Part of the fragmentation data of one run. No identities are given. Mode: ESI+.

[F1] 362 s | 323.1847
ProductMz Relative
===================
85.0648   60
93.0699   72
95.0491   79
95.0855   76
97.0648   50
99.0440   125
105.0699  58
107.0855  76
109.0648  105
111.0804  102
119.0855  71
121.0648  63
123.0804  106
125.0597  60
125.0961  65
135.0803  84
139.0753  60
145.1013  52
147.0804  51
149.0961  86
159.1169  58
161.0961  69
165.0910  62
175.1116  50
177.0910  71
179.0686  47
187.1117  47
195.1014  114
205.1224  61
207.0997  66
247.1327  61
265.1433  47
287.1641  93
305.1382  52
305.1744  129
323.1831  999

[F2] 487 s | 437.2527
ProductMz Relative
===================
81.0700   89
85.0649   103
93.0699   142
95.0491   74
95.0855   132
99.0441   193
101.0597  85
105.0699  98
107.0856  131
109.0648  157
111.0804  136
119.0855  135
121.1012  196
123.0804  130
125.0961  190
133.1011  140
135.0803  102
135.1168  81
139.0753  116
145.1012  109
147.1168  122
149.0961  107
151.1118  78
159.1169  125
165.0911  135
167.1067  115
173.1325  97
175.1482  123
183.1017  200
209.1170  71
267.1589  71
301.2154  71
383.2596  78
401.2732  105
405.2282  87
437.2552  999

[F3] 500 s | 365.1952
ProductMz Relative
===================
81.0701   44
85.0649   100
93.0699   96
95.0492   65
95.0856   65
97.0649   39
99.0441   116
105.0699  50
107.0855  63
109.0648  99
111.0804  50
119.0855  55
121.0648  46
121.1012  50
123.0804  92
125.0597  46
125.0961  70
127.0753  41
133.1010  62
135.0804  72
137.0962  42
139.0753  37
145.1012  66
147.0804  42
149.0961  64
151.0754  39
153.0910  47
159.1170  51
161.0961  45
165.0910  69
167.1067  47
175.1119  51
183.1014  43
329.1735  41
347.1843  51
365.1932  999

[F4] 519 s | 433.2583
ProductMz Relative
===================
81.0701   294
85.0649   520
93.0700   563
95.0492   535
95.0856   496
97.0648   301
99.0441   999
105.0700  429
107.0856  627
109.0649  777
111.0804  434
119.0856  449
121.0648  402
121.1012  374
123.0805  611
125.0598  324
125.0961  467
127.0754  327
133.1012  426
135.0804  551
145.1012  461
147.0805  317
147.1170  299
149.0962  615
151.1119  392
153.0909  361
159.1168  364
161.0961  429
165.0912  645
167.1068  415
175.1119  364
183.1017  610
187.1118  342
205.1223  325
397.2406  306
415.2511  488

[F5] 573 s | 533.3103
ProductMz Relative
===================
81.0700   52
83.0492   52
85.0649   94
93.0699   102
95.0491   95
95.0855   75
99.0440   133
105.0699  55
107.0856  97
109.0649  150
111.0804  76
119.0855  77
121.0648  57
121.1012  62
123.0804  91
125.0596  55
125.0961  85
127.0752  51
133.1011  82
135.0804  90
137.0958  53
145.1012  77
147.1169  53
149.0964  79
151.1119  56
153.0910  55
159.1167  63
161.0961  58
165.0910  91
167.1065  54
173.0959  57
175.1117  58
183.1020  62
191.1064  53
205.1218  49
533.3107  999

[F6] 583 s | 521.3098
ProductMz Relative
===================
81.0701   51
83.0493   43
85.0650   81
93.0700   88
95.0492   71
95.0856   77
99.0441   103
105.0700  51
107.0856  84
109.0648  116
111.0804  66
119.0856  72
121.0647  44
121.1011  59
123.0805  89
125.0596  55
125.0961  62
127.0754  54
133.1011  79
135.0804  74
137.0961  44
145.1012  65
147.1171  54
149.0960  73
151.1118  55
153.0912  42
157.1012  40
159.1169  59
161.0963  50
165.0909  70
167.1068  48
173.0961  42
175.1119  47
485.2963  56
489.2888  52
521.3131  999

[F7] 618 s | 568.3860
ProductMz Relative
===================
81.0701   384
85.0650   665
93.0700   700
95.0492   550
95.0857   563
99.0442   862
107.0857  772
109.0649  999
111.0806  818
119.0856  524
121.0650  401
121.1012  467
123.0806  784
125.0962  907
127.0754  936
133.1013  543
135.0806  743
145.1014  485
147.1170  400
149.0962  623
151.1118  678
153.0910  497
159.1171  482
165.0913  564
167.1070  650
171.1169  398
173.1325  411
175.1120  410
183.1018  604
184.0733  486
187.1120  481
189.1276  453
205.1224  605
207.1380  610
483.3140  568
501.3244  709

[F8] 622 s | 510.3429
ProductMz Relative
===================
83.0494   420
85.0651   674
93.0700   868
95.0493   625
95.0856   497
97.0651   420
99.0442   773
105.0700  391
107.0856  781
109.0650  999
111.0806  943
119.0855  476
121.0649  413
121.1012  508
123.0805  620
125.0962  895
127.0754  506
133.1012  735
135.0805  739
145.1015  504
147.1168  427
149.0961  641
151.1120  687
153.0911  479
159.1171  453
163.1120  410
165.0911  543
167.1067  625
179.1071  377
183.1018  673
184.0733  721
189.1274  387
205.1223  366
325.2007  406
443.2831  416
474.2938  411

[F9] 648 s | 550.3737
ProductMz Relative
===================
81.0701   389
85.0651   662
93.0700   547
95.0493   600
95.0856   613
99.0441   595
107.0856  729
109.0649  868
111.0806  685
119.0855  582
121.0648  395
121.1013  397
123.0805  711
125.0961  999
127.0752  707
133.1014  626
135.0803  970
145.1012  526
147.0804  383
147.1167  472
149.0964  549
151.1119  539
153.0909  380
159.1169  457
161.0963  361
165.0911  683
167.1070  582
169.1226  339
175.1118  375
184.0734  446
187.1119  556
189.1275  442
205.1226  442
207.1389  449
465.3033  369
483.3165  450

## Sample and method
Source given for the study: environmental samples
Acquired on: Q Exactive
Preparation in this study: DOM solid-phase extracted on PPL cartridges, eluted with methanol; LC-MS on Q Exactive.
Study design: Non-targeted metabolomics of dissolved organic matter extracted from seawater of a Patagonian fjord. Samples were taken at several stations and depths.
Setting: water depth 900 m
Extract: PPL solid-phase extraction, methanol
Material: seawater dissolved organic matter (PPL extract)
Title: DOM - Patagonia Fjord
